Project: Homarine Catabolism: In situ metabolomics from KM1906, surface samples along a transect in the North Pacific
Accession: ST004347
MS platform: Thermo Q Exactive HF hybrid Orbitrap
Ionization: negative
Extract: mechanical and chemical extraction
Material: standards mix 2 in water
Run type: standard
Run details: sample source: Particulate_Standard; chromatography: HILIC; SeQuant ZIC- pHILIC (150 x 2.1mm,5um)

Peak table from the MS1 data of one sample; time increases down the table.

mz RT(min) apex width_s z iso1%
68.013 0.09 2.7e5 3 - -
88.003 0.09 1.9e5 10 - -
137.023 0.09 5.0e4 5 - -
100.984 0.11 3.2e5 6 - -
122.966 0.11 1.5e5 5 - -
63.991 0.11 1.3e5 13 - -
154.942 0.11 1.2e5 7 - -
313.931 0.12 3.5e5 5 - -
165.018 0.12 1.3e5 8 - -
62.984 0.12 7.1e4 7 - -
115.003 0.14 3.1e5 13 - -
61.017 0.14 2.5e5 6 - -
118.917 0.14 2.3e5 35 - -
283.638 0.14 9.0e4 125 - -
227.171 0.15 1.0e5 11 - -
75.008 0.17 4.3e5 35 - -
132.056 0.17 3.3e5 5 - -
145.051 0.17 2.2e5 6 - -
254.013 0.17 1.7e5 11 - -
117.091 0.18 1.7e5 36 - -
185.154 0.18 9.6e4 10 - -
158.016 0.18 7.6e4 6 - -
61.001 0.20 2.9e5 23 - -
215.009 0.20 1.1e5 13 - -
159.011 0.20 5.9e4 6 - -
157.011 0.21 1.1e5 14 - -
95.975 0.21 7.1e4 8 - -
91.021 0.24 3.6e5 105 - -
138.940 0.24 9.7e4 30 - -
201.112 0.27 7.9e4 36 - -
98.024 0.29 1.9e5 42 - -
128.034 0.29 7.6e4 15 - -
249.970 0.29 5.1e4 5 - -
127.039 0.29 5.0e4 10 - -
113.060 0.30 5.4e4 8 - -
86.024 0.32 1.9e5 41 - -
148.051 0.32 5.2e4 8 - -
248.080 0.33 8.4e4 11 - -
99.044 0.33 6.2e4 9 - -
274.881 0.33 5.5e4 4 - -
212.019 0.35 1.5e5 22 - -
61.017 0.37 1.2e5 24 - -
312.172 0.40 4.9e4 8 - -
112.998 0.41 9.7e4 24 - -
253.217 0.41 5.8e4 10 - -
122.071 0.43 5.7e4 11 - -
109.941 0.45 2.2e5 180 - -
227.158 0.45 8.4e4 11 - -
274.881 0.45 6.1e4 17 - -
474.286 0.46 7.7e4 23 - -
339.904 0.46 7.2e4 33 - -
249.970 0.48 6.1e4 6 - -
88.987 0.49 6.1e4 36 - -
265.157 0.49 6.0e4 38 - -
185.154 0.51 8.4e4 31 - -
135.035 0.51 5.5e4 23 - -
257.925 0.52 5.1e4 8 - -
65.997 0.54 1.6e5 8 - -
112.998 0.54 5.7e4 11 - -
276.932 0.56 6.4e4 27 - -
132.056 0.57 3.9e5 4 - -
65.013 0.57 3.8e5 6 - -
92.024 0.57 2.9e5 6 - -
120.056 0.57 2.6e5 6 - -
123.055 0.57 2.6e5 5 - -
145.051 0.57 2.2e5 6 - -
82.029 0.57 2.2e5 5 - -
133.051 0.57 2.2e5 4 - -
68.013 0.57 2.1e5 6 - -
134.035 0.57 1.9e5 8 - -
148.051 0.57 1.7e5 6 - -
163.061 0.57 1.7e5 11 - -
95.024 0.57 1.5e5 6 - -
150.066 0.57 1.4e5 7 - -
107.024 0.57 1.4e5 7 - -
131.035 0.57 1.3e5 6 - -
111.055 0.57 1.3e5 8 - -
138.066 0.57 1.3e5 5 - -
105.045 0.57 1.3e5 8 - -
171.066 0.57 9.9e4 8 - -
188.093 0.57 6.5e4 13 - -
111.019 0.57 5.3e4 21 - -
152.034 0.59 6.4e4 9 - -
157.011 0.60 9.2e4 33 - -
298.914 0.60 7.8e4 43 - -
241.217 0.62 1.0e5 35 - -
171.102 0.62 7.5e4 28 - -
123.008 0.62 5.3e4 13 - -
227.152 0.63 9.2e4 12 - -
99.044 0.63 5.9e4 6 - -
227.057 0.65 7.6e4 10 - -
157.086 0.67 7.5e4 14 - -
181.991 0.67 6.3e4 9 - -
141.937 0.67 6.1e4 24 - -
212.134 0.68 1.1e5 7 - -
196.903 0.68 7.4e4 31 - -
143.070 0.70 6.5e4 22 - -
61.001 0.73 1.6e5 7 - -
292.192 0.76 7.3e4 32 - -
238.127 0.76 6.0e4 24 - -
286.912 0.77 5.2e4 13 - -
227.143 0.79 7.8e4 10 - -
265.148 0.79 7.2e4 41 - -
155.946 0.79 6.3e4 14 - -
312.172 0.81 5.1e4 10 - -
214.081 0.82 3.9e5 9 - -
61.001 0.84 3.0e5 36 - -
122.071 0.84 5.6e4 8 - -
74.990 0.84 4.8e4 7 - -
169.097 0.87 9.0e4 49 - -
136.941 0.87 4.9e4 12 - -
221.154 0.88 8.8e4 48 - -
474.285 0.90 6.9e4 21 - -
253.217 0.90 4.8e4 7 - -
84.008 0.91 1.5e5 13 - -
107.035 0.96 3.5e5 6 - -
91.029 0.96 2.8e5 6 - -
82.040 0.96 2.8e5 5 - -
68.013 0.96 2.6e5 4 - -
82.029 0.96 2.4e5 5 - -
132.056 0.96 2.2e5 6 - -
65.013 0.96 2.2e5 4 - -
65.997 0.96 2.1e5 4 - -
92.024 0.96 1.9e5 6 - -
212.876 0.96 1.9e5 10 - -
120.056 0.96 1.3e5 6 - -
105.045 0.96 1.1e5 5 - -
112.998 0.96 8.5e4 14 - -
171.066 0.96 8.4e4 10 - -
148.051 0.96 8.3e4 8 - -
276.932 0.96 6.0e4 8 - -
212.133 0.98 2.1e5 9 - -
192.911 0.98 7.3e4 24 - -
111.019 0.98 5.7e4 11 - -
185.154 0.98 5.1e4 8 - -
212.017 0.99 1.9e5 34 - -
111.936 0.99 1.2e5 42 - -
227.139 0.99 1.2e5 12 - -
227.057 0.99 8.3e4 11 - -
114.019 0.99 7.8e4 9 - -
238.127 1.01 9.6e4 6 - -
158.016 1.01 7.0e4 38 - -
61.017 1.05 2.4e5 13 - -
211.911 1.05 1.9e5 13 - -
212.235 1.05 1.4e5 11 - -
148.112 1.05 1.1e5 43 - -
286.912 1.05 8.5e4 19 - -
157.011 1.07 1.6e5 29 - -
283.630 1.07 7.8e4 70 - -
157.086 1.07 5.6e4 6 - -
206.163 1.08 1.1e5 29 - -
215.082 1.08 7.8e4 8 - -
227.201 1.10 2.0e5 42 - -
199.007 1.10 1.0e5 64 - -
75.008 1.11 3.8e5 33 - -
117.091 1.11 1.5e5 69 - -
135.035 1.11 8.9e4 40 - -
99.044 1.11 5.6e4 13 - -
61.027 1.11 4.7e4 10 - -
227.136 1.13 1.1e5 16 - -
273.883 1.13 7.6e4 19 - -
358.881 1.13 5.5e4 21 - -
181.991 1.13 4.9e4 4 - -
232.924 1.15 1.8e5 84 - -
165.040 1.15 7.6e4 6 - -
158.126 1.15 7.4e4 8 - -
121.051 1.15 6.4e4 6 - -
188.092 1.15 5.7e4 18 - -
100.984 1.16 2.1e5 43 - -
100.039 1.16 9.0e4 18 - -
170.996 1.16 8.9e4 74 - -
155.946 1.16 8.4e4 10 - -
474.286 1.16 6.9e4 25 - -
258.921 1.18 2.1e5 60 - -
174.954 1.19 1.0e5 56 - -
238.127 1.19 8.0e4 30 - -
292.192 1.21 7.4e4 44 - -
336.899 1.22 1.4e5 41 - -
165.018 1.22 7.1e4 19 - -
61.001 1.24 2.9e5 33 - -
212.132 1.24 1.5e5 124 - -
194.939 1.24 1.3e5 72 - -
198.954 1.24 1.0e5 64 - -
292.891 1.24 9.4e4 45 - -
215.009 1.24 7.5e4 6 - -
310.902 1.25 1.3e5 33 - -
169.097 1.25 1.1e5 29 - -
350.860 1.27 5.8e4 11 - -
211.278 1.29 1.8e5 14 - -
138.943 1.29 5.5e4 7 - -
210.931 1.32 8.7e4 16 - -
159.011 1.32 5.5e4 7 - -
91.029 1.33 2.5e5 4 - -
145.051 1.33 1.8e5 6 - -
65.013 1.33 1.3e5 15 - -
184.937 1.33 1.0e5 37 - -
159.066 1.33 8.7e4 7 - -
249.970 1.33 6.5e4 17 - -
212.235 1.35 1.0e5 18 - -
128.034 1.35 8.3e4 38 - -
